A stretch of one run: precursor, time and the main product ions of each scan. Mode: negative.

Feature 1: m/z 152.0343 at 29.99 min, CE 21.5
| Mass | I(rel) % |
| ----- | ----- |
| 67.005 | 2.5 |
| 108.044 | 6.2 |
| 109.065 | 3.3 |
| 115.097 | 2.6 |
| 152.034 | 100.0 |

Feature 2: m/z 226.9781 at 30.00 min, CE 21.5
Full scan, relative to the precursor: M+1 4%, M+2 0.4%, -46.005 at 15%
| Mass | I(rel) % |
| ----- | ----- |
| 68.994 | 8.7 |
| 112.984 | 100.0 |

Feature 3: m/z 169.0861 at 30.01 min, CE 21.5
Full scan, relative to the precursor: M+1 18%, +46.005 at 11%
| Mass | I(rel) % |
| ----- | ----- |
| 70.883 | 4.9 |
| 70.888 | 9.1 |
| 71.049 | 5.4 |
| 83.049 | 4.3 |
| 87.102 | 2.0 |
| 97.064 | 8.6 |
| 105.029 | 2.4 |
| 123.080 | 4.5 |
| 125.023 | 2.9 |
| 125.060 | 8.4 |
| 125.096 | 100.0 |
| 134.864 | 4.6 |
| 169.086 | 39.4 |

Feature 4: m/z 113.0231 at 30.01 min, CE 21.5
| Mass | I(rel) % |
| ----- | ----- |
| 59.049 | 1.9 |
| 68.994 | 100.0 |

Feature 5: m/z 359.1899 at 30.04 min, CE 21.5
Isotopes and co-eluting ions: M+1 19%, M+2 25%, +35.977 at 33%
| Mass | I(rel) % |
| ----- | ----- |
| 112.984 | 31.6 |
| 137.089 | 15.3 |
| 233.165 | 100.0 |
| 295.183 | 48.2 |

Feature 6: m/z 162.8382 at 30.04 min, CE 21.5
| Mass | I(rel) % |
| ----- | ----- |
| 61.987 | 2.6 |
| 70.977 | 12.7 |
| 118.992 | 8.8 |
| 119.012 | 3.2 |
| 119.049 | 16.4 |
| 154.862 | 2.4 |
| 162.838 | 100.0 |

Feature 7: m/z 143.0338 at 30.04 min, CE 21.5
| Mass | I(rel) % |
| ----- | ----- |
| 61.987 | 66.5 |
| 68.938 | 38.1 |
| 99.044 | 100.0 |
| 113.925 | 44.3 |

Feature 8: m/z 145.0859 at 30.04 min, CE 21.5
| Mass | I(rel) % |
| ----- | ----- |
| 59.012 | 3.7 |
| 83.049 | 26.2 |
| 87.007 | 3.3 |
| 99.080 | 20.6 |
| 99.925 | 5.6 |
| 100.932 | 36.2 |
| 101.059 | 36.6 |
| 115.919 | 100.0 |
| 116.919 | 12.4 |
| 116.927 | 7.3 |
| 145.086 | 31.5 |

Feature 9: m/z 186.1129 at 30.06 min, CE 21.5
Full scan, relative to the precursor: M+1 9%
| Mass | I(rel) % |
| ----- | ----- |
| 59.012 | 1.7 |
| 70.007 | 1.2 |
| 97.064 | 1.8 |
| 115.920 | 1.6 |
| 125.059 | 1.5 |
| 125.096 | 60.2 |
| 142.094 | 2.2 |
| 142.123 | 1.6 |
| 142.897 | 8.6 |
| 143.108 | 1.5 |
| 148.865 | 2.1 |
| 158.892 | 13.5 |
| 168.067 | 1.6 |
| 169.087 | 2.5 |
| 186.113 | 100.0 |

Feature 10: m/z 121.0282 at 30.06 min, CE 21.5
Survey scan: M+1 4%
| Mass | I(rel) % |
| ----- | ----- |
| 58.951 | 1.5 |
| 61.987 | 2.5 |
| 67.992 | 1.6 |
| 94.028 | 5.2 |
| 121.028 | 100.0 |

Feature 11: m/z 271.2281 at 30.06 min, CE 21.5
| Mass | I(rel) % |
| ----- | ----- |
| 59.012 | 2.2 |
| 68.994 | 4.1 |
| 88.060 | 1.4 |
| 91.128 | 1.3 |
| 112.984 | 72.7 |
| 153.174 | 1.2 |
| 177.844 | 3.8 |
| 182.156 | 1.3 |
| 238.870 | 1.9 |
| 261.299 | 1.5 |
| 271.228 | 100.0 |

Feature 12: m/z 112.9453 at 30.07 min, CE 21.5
| Mass | I(rel) % |
| ----- | ----- |
| 59.049 | 2.1 |
| 68.994 | 100.0 |

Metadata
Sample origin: Solanum lycopersicum
Instrument: Thermo Q Exactive Plus Orbitrap
Treatment: hypoxia (48 h waterlogging)
Strain: Moneymaker
Method: C30 reversed phase, negative mode
Extract: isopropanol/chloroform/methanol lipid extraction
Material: roots
Dataset: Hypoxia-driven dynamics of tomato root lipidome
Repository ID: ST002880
